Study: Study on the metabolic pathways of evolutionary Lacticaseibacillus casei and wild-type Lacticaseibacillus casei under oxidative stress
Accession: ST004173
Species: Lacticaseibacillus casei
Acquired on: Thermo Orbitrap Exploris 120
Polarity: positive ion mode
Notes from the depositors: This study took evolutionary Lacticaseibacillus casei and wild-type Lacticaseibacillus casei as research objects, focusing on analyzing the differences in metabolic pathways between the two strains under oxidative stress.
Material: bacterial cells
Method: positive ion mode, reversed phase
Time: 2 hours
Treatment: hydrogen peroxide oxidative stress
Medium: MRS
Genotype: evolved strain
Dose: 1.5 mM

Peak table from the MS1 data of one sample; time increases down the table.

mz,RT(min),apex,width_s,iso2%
397.220,0.70,5.0e6,2,-
263.653,0.70,5.0e6,2,-
570.300,0.70,4.5e6,2,-
166.121,0.70,4.3e6,2,-
352.664,0.70,4.3e6,2,-
194.631,0.70,4.2e6,1,-
395.167,0.70,4.0e6,2,-
188.121,0.70,3.9e6,2,-
338.183,0.70,3.8e6,2,-
374.240,0.70,3.7e6,2,-
320.146,0.70,3.6e6,3,-
356.193,0.70,3.1e6,3,-
202.629,0.70,3.0e6,2,-
607.773,0.70,3.0e6,2,-
181.126,0.70,2.9e6,1,-
359.172,0.70,2.8e6,2,-
331.234,0.70,2.7e6,2,-
178.600,0.70,2.6e6,2,-
321.184,0.70,2.6e6,2,-
383.696,0.70,2.6e6,2,-
376.182,0.70,2.5e6,2,-
342.176,0.70,2.5e6,3,-
194.619,0.70,2.5e6,2,-
252.144,0.70,2.3e6,2,-
333.177,0.70,2.3e6,3,-
273.648,0.70,2.2e6,3,-
538.218,0.70,2.1e6,2,-
380.166,0.70,2.1e6,3,-
292.163,0.70,2.1e6,2,-
214.634,0.70,1.4e7,2,-
146.092,0.70,1.3e7,2,-
243.158,0.70,1.3e7,2,-
152.057,0.70,1.2e7,2,-
233.113,0.70,1.2e7,2,-
574.247,0.70,1.1e7,2,-
430.193,0.70,1.1e7,2,-
219.134,0.70,8.5e6,2,-
159.113,0.70,8.1e6,2,-
331.161,0.70,7.9e6,3,-
446.188,0.70,7.3e6,2,-
246.145,0.70,7.2e6,3,-
420.172,0.70,6.7e6,2,-
406.206,0.70,6.0e6,2,-
247.140,0.70,5.6e6,2,-
313.175,0.70,5.5e6,2,-
501.230,0.70,5.5e6,2,-
310.177,0.70,5.1e6,2,-
641.337,0.70,5.1e6,2,-
558.252,0.70,4.8e6,2,-
174.113,0.70,4.7e6,2,-
385.195,0.70,4.4e6,2,-
315.655,0.70,4.4e6,1,-
289.151,0.70,4.1e6,2,-
767.405,0.70,4.0e6,1,-
554.305,0.70,4.0e6,2,-
485.308,0.70,3.9e6,1,-
451.711,0.70,3.9e6,2,-
299.172,0.70,3.8e6,2,-
329.182,0.70,3.8e6,2,-
224.128,0.70,3.7e6,3,-
517.225,0.70,3.7e6,2,-
389.239,0.70,3.6e6,2,-
305.134,0.70,3.4e6,2,-
112.087,0.70,3.3e6,2,-
264.661,0.70,3.1e6,2,-
209.126,0.70,3.1e6,1,-
186.087,0.70,3.0e6,2,-
180.136,0.70,2.9e6,2,-
473.715,0.70,2.5e6,2,-
682.363,0.70,2.5e6,2,-
519.204,0.70,2.4e6,1,-
189.098,0.70,2.3e6,2,-
415.193,0.70,2.2e6,2,-
552.751,0.70,2.2e6,2,-
387.186,0.70,2.1e6,1,-
334.678,0.70,2.1e6,2,-
209.637,0.70,2.1e6,2,-
247.129,0.71,1.4e7,2,-
189.123,0.71,1.2e7,2,-
170.081,0.71,1.2e7,2,-
201.087,0.71,1.1e7,2,-
230.186,0.71,9.5e6,2,-
364.065,0.71,9.3e6,2,-
262.140,0.71,7.8e6,2,-
317.218,0.71,7.2e6,2,-
414.197,0.71,7.2e6,3,-
236.150,0.71,7.0e6,2,-
428.262,0.71,6.7e6,2,-
361.172,0.71,6.5e6,2,-
522.186,0.71,6.2e6,2,-
290.135,0.71,6.0e6,3,-
303.166,0.71,5.6e6,2,-
471.293,0.71,5.5e6,2,-
275.171,0.71,5.4e6,2,-
560.231,0.71,4.6e6,2,-
345.177,0.71,4.5e6,3,-
486.230,0.71,4.3e6,2,-
345.225,0.71,3.8e6,2,-
334.161,0.71,3.7e6,3,-
542.257,0.71,3.2e6,2,-
434.717,0.71,3.1e6,2,-
472.202,0.71,3.1e6,2,-
490.214,0.71,2.9e6,3,-
326.182,0.71,2.7e6,2,-
359.156,0.71,2.7e6,2,-
403.230,0.71,2.6e6,2,-
375.236,0.71,2.6e6,2,-
429.209,0.71,2.6e6,2,-
577.246,0.71,2.5e6,1,-
171.076,0.71,2.4e6,3,-
689.272,0.71,2.4e6,2,-
435.172,0.71,2.3e6,1,-
526.263,0.71,2.3e6,2,-
476.198,0.71,2.3e6,2,-
217.082,0.71,2.3e6,3,-
302.135,0.71,2.2e6,2,-
302.121,0.71,2.2e6,2,-
186.124,0.71,2.1e6,3,-
521.220,0.71,2.1e6,2,-
137.046,0.71,3.8e6,8,-
294.119,0.71,3.7e6,2,-
402.198,0.71,3.0e6,4,-
375.188,0.71,2.6e6,2,-
227.103,0.71,2.2e6,2,-
599.279,0.71,2.1e6,2,-
392.204,0.71,2.1e6,3,-
470.236,0.72,4.5e6,3,-
247.177,0.72,2.1e6,3,-
237.134,0.72,3.1e6,3,-
213.123,0.74,1.1e7,2,-
337.172,0.74,3.8e6,6,-
304.151,0.74,3.3e6,3,-
158.092,0.74,7.5e6,2,-
266.123,0.75,1.2e7,4,-
226.155,0.75,9.5e6,3,-
134.045,0.75,6.9e6,6,-
422.250,0.75,2.5e6,2,-
332.967,0.75,2.1e6,3,-
104.107,0.75,1.0e7,5,-
166.053,0.75,8.4e6,5,-
315.166,0.75,7.5e6,3,-
252.108,0.75,3.8e6,5,-
365.105,0.75,3.7e6,3,-
194.117,0.75,2.0e6,4,-
342.139,0.76,5.6e6,5,-
219.134,0.76,4.4e6,2,-
182.048,0.76,3.9e6,6,-
234.097,0.76,3.4e6,5,-
310.113,0.76,4.2e6,5,-
426.009,0.76,2.6e6,8,-
260.160,0.77,4.2e6,4,-
230.990,0.78,1.4e7,4,9
427.017,0.78,2.8e6,6,-
344.134,0.79,5.6e6,8,-
210.061,0.79,2.3e6,6,-
100.076,0.80,1.4e7,6,-
124.039,0.80,9.5e6,4,-
287.980,0.80,5.4e6,7,-
437.973,0.80,4.6e6,5,9
321.172,0.80,3.3e6,5,-
242.982,0.80,5.5e6,8,-
325.043,0.81,3.7e6,3,-
148.097,0.83,3.6e6,5,-
81.521,0.85,2.2e6,9,-
335.978,0.86,2.3e6,3,-
233.982,0.87,2.2e6,5,-
110.020,0.88,3.9e6,9,-
111.020,0.89,2.6e6,9,-
317.146,0.89,2.1e6,3,-
100.076,0.89,1.5e7,7,-
90.507,0.89,2.5e6,8,-
208.616,0.90,3.1e6,2,-
172.977,0.90,2.3e6,4,-
98.512,0.90,6.5e6,8,-
182.985,0.90,4.6e6,7,-
141.959,0.91,4.3e6,6,-
99.512,0.91,2.2e6,7,-
112.051,0.91,3.2e6,2,-
324.059,0.91,1.0e7,2,-
136.062,0.92,1.2e7,2,-
152.057,0.92,9.4e6,3,-
244.093,0.92,4.6e6,3,-
264.108,0.92,3.6e6,2,-
158.961,0.92,3.0e6,4,-
375.151,0.92,2.3e6,2,-
305.134,0.93,4.0e6,2,-
274.187,0.93,3.3e6,2,-
130.086,0.93,1.5e7,2,-
217.129,0.93,4.1e6,2,-
248.124,0.93,2.4e6,2,-
233.113,0.94,8.3e6,2,-
310.113,0.94,5.7e6,1,-
130.097,0.94,5.3e6,1,-
203.103,0.94,4.2e6,2,-
373.172,0.94,4.0e6,2,-
363.151,0.94,3.6e6,3,-
242.150,0.94,2.5e6,4,-
333.141,0.94,2.4e6,2,-
391.146,0.94,2.3e6,2,-
349.054,0.94,2.1e6,2,-
228.098,0.94,2.0e6,2,-
286.151,0.94,1.4e7,2,11
175.024,0.94,1.3e7,2,-
388.183,0.94,1.3e7,2,-
294.118,0.94,1.3e7,2,7
258.109,0.94,1.2e7,2,-
147.029,0.94,1.1e7,2,-
231.097,0.94,1.1e7,2,17
343.161,0.94,1.0e7,2,-
303.166,0.94,1.0e7,2,-
307.033,0.94,9.8e6,2,-
189.123,0.94,9.8e6,2,-
171.076,0.94,9.1e6,1,-
193.034,0.94,8.6e6,2,-
420.172,0.94,8.3e6,2,-
310.176,0.94,8.3e6,2,-
574.247,0.94,7.9e6,2,-
228.145,0.94,7.6e6,2,-
446.188,0.94,7.4e6,2,-
560.231,0.94,7.1e6,1,-
217.082,0.94,7.1e6,2,-
331.161,0.94,7.0e6,2,-
430.193,0.94,6.6e6,2,-
272.640,0.94,6.6e6,1,-
332.075,0.94,6.4e6,2,-
522.186,0.94,6.3e6,2,-
213.016,0.94,6.2e6,2,-
176.092,0.94,6.1e6,2,-
307.083,0.94,5.9e6,2,-
556.092,0.94,5.7e6,1,-
317.218,0.94,5.6e6,2,-
445.204,0.94,5.5e6,2,-
174.118,0.94,5.4e6,2,-
200.619,0.94,5.3e6,1,-
230.186,0.94,5.1e6,2,-
144.605,0.94,4.9e6,2,-
521.221,0.94,4.9e6,2,-
319.161,0.94,4.9e6,2,-
347.156,0.94,4.8e6,3,-
519.205,0.94,4.8e6,1,-
189.098,0.94,4.7e6,2,-
356.691,0.94,4.6e6,2,-
462.183,0.94,4.6e6,2,-
144.066,0.94,4.5e6,2,-
321.093,0.94,4.2e6,1,-
347.229,0.94,4.2e6,2,-
157.013,0.94,4.2e6,2,-
216.626,0.94,4.2e6,2,-
162.076,0.94,4.1e6,2,-
174.112,0.94,4.1e6,3,-
333.213,0.94,3.9e6,2,-
227.066,0.94,3.8e6,2,-
354.096,0.94,3.8e6,2,-
436.715,0.94,3.8e6,2,-
410.183,0.94,3.7e6,2,-
146.092,0.94,3.6e6,2,-
169.061,0.94,3.6e6,1,-
358.172,0.94,3.5e6,2,-
260.197,0.94,3.3e6,3,-
289.151,0.94,3.2e6,2,-
288.203,0.94,3.1e6,3,-
139.003,0.94,3.1e6,2,-
238.618,0.94,3.1e6,2,-
472.215,0.94,3.0e6,1,-
515.139,0.94,3.0e6,2,-
325.124,0.94,2.9e6,2,-
166.121,0.94,2.9e6,2,-
352.664,0.94,2.9e6,2,-
189.087,0.94,2.9e6,2,-
343.173,0.94,2.9e6,1,-
432.172,0.94,2.9e6,2,-
688.101,0.94,2.9e6,1,-
145.108,0.94,2.9e6,1,-
538.218,0.94,2.8e6,2,-
163.595,0.94,2.7e6,2,-
418.193,0.94,2.6e6,2,-
277.656,0.94,2.6e6,2,-
260.124,0.94,2.4e6,3,-
164.092,0.94,2.4e6,2,-
302.135,0.94,2.4e6,2,-
202.629,0.94,2.3e6,2,-
309.658,0.94,2.3e6,1,-
374.176,0.94,2.3e6,2,-
326.182,0.94,2.3e6,2,-
178.600,0.94,2.3e6,2,-
157.097,0.94,2.2e6,2,-
318.130,0.94,2.2e6,2,-
435.172,0.94,2.2e6,2,-
331.209,0.94,2.1e6,2,-
333.177,0.94,2.1e6,2,-
190.107,0.94,2.0e6,2,-
285.653,0.95,1.3e7,3,-
244.129,0.95,1.3e7,2,-
262.139,0.95,1.2e7,2,-
245.077,0.95,1.1e7,2,-
274.092,0.95,9.3e6,2,-
259.129,0.95,7.4e6,2,-
113.035,0.95,6.4e6,3,-
159.113,0.95,6.4e6,2,-
245.113,0.95,6.0e6,4,-
249.145,0.95,6.0e6,3,-
208.064,0.95,5.2e6,2,-
277.085,0.95,4.9e6,2,-
372.188,0.95,4.9e6,3,-
195.123,0.95,4.5e6,2,-
291.479,0.95,4.5e6,1,-
167.110,0.95,4.5e6,2,-
257.142,0.95,4.2e6,2,-
274.140,0.95,3.3e6,2,-
337.160,0.95,3.2e6,3,-
404.177,0.95,3.1e6,2,-
517.225,0.95,3.0e6,2,-
216.123,0.95,2.8e6,5,-
416.196,0.95,2.8e6,2,-
263.653,0.95,2.7e6,2,-
188.116,0.95,2.7e6,2,-
303.203,0.95,2.6e6,2,-
268.103,0.95,2.6e6,2,-
250.128,0.95,2.3e6,2,-
351.176,0.95,2.2e6,4,-
166.072,0.95,2.1e6,2,-
176.055,0.95,2.1e6,2,-
242.113,0.95,2.0e6,2,-
476.199,0.95,7.8e6,2,-
227.103,0.95,5.6e6,4,-
320.145,0.95,5.3e6,2,-
338.182,0.95,4.3e6,2,-
376.183,0.95,4.3e6,2,-
427.709,0.95,3.6e6,2,-
255.461,0.95,3.3e6,2,-
256.645,0.95,2.7e6,2,-
397.220,0.95,2.7e6,2,-
409.185,0.95,2.5e6,2,-
415.193,0.95,2.5e6,2,-
359.156,0.95,2.4e6,6,-
216.134,0.95,2.1e6,3,-
217.118,0.96,1.3e7,4,-
437.973,0.96,1.2e7,3,-
158.092,0.96,1.0e7,2,-
153.041,0.96,1.0e7,2,-
287.980,0.96,1.0e7,3,16
269.161,0.96,4.7e6,2,-
230.114,0.96,4.6e6,2,-
331.662,0.96,3.8e6,2,-
188.121,0.96,3.3e6,2,-
347.059,0.96,2.7e6,5,-
538.181,0.96,2.2e6,1,-
384.188,0.96,2.1e6,3,-
361.172,0.96,1.1e7,2,-
322.077,0.96,4.4e6,2,-
558.252,0.96,3.0e6,3,-
236.116,0.96,2.1e6,2,-
90.055,0.97,1.2e7,3,-
282.118,0.97,4.9e6,3,-
568.023,0.97,2.8e6,1,-
303.145,0.97,2.6e6,2,-
329.182,0.97,2.1e6,3,-
136.076,0.97,1.2e7,3,-
375.996,0.97,7.9e6,2,17
294.181,0.97,7.1e6,2,-
505.039,0.97,5.9e6,2,21
233.150,0.97,5.8e6,3,-
147.594,0.97,5.2e6,2,-
289.139,0.97,3.4e6,2,-
180.136,0.97,2.7e6,1,-
180.124,0.97,2.4e6,1,-
361.244,0.98,2.5e6,2,-
633.074,0.98,2.2e6,2,-
275.171,0.98,9.9e6,2,-
486.231,0.98,7.5e6,3,-
229.975,0.98,5.4e6,3,-
313.012,0.98,3.9e6,2,-
442.054,0.98,3.5e6,1,-
330.998,0.98,2.9e6,2,-
258.145,0.98,2.8e6,4,-
116.071,0.98,7.3e6,1,-
271.001,0.98,4.8e6,3,-
74.096,0.98,3.7e6,2,-
200.103,0.98,2.8e6,2,-
314.092,0.98,2.8e6,2,-
359.017,0.98,2.5e6,2,-
447.220,0.98,2.1e6,2,-
90.055,0.99,1.3e7,1,-
113.035,0.99,1.2e7,2,-
133.515,0.99,4.3e6,3,-
322.143,0.99,7.0e6,2,-
414.198,0.99,5.4e6,5,-
331.198,0.99,4.8e6,2,-
389.239,0.99,3.9e6,2,-
216.098,0.99,2.2e6,2,-
237.135,1.00,1.1e7,2,-
173.116,1.00,7.6e6,2,-
306.167,1.00,6.9e6,3,-
283.129,1.00,4.1e6,2,-
345.224,1.00,4.0e6,2,-
188.116,1.00,3.1e6,2,-
375.223,1.00,3.0e6,2,-
485.308,1.00,2.9e6,2,-
90.055,1.00,1.2e7,6,-
297.108,1.00,8.1e6,2,-
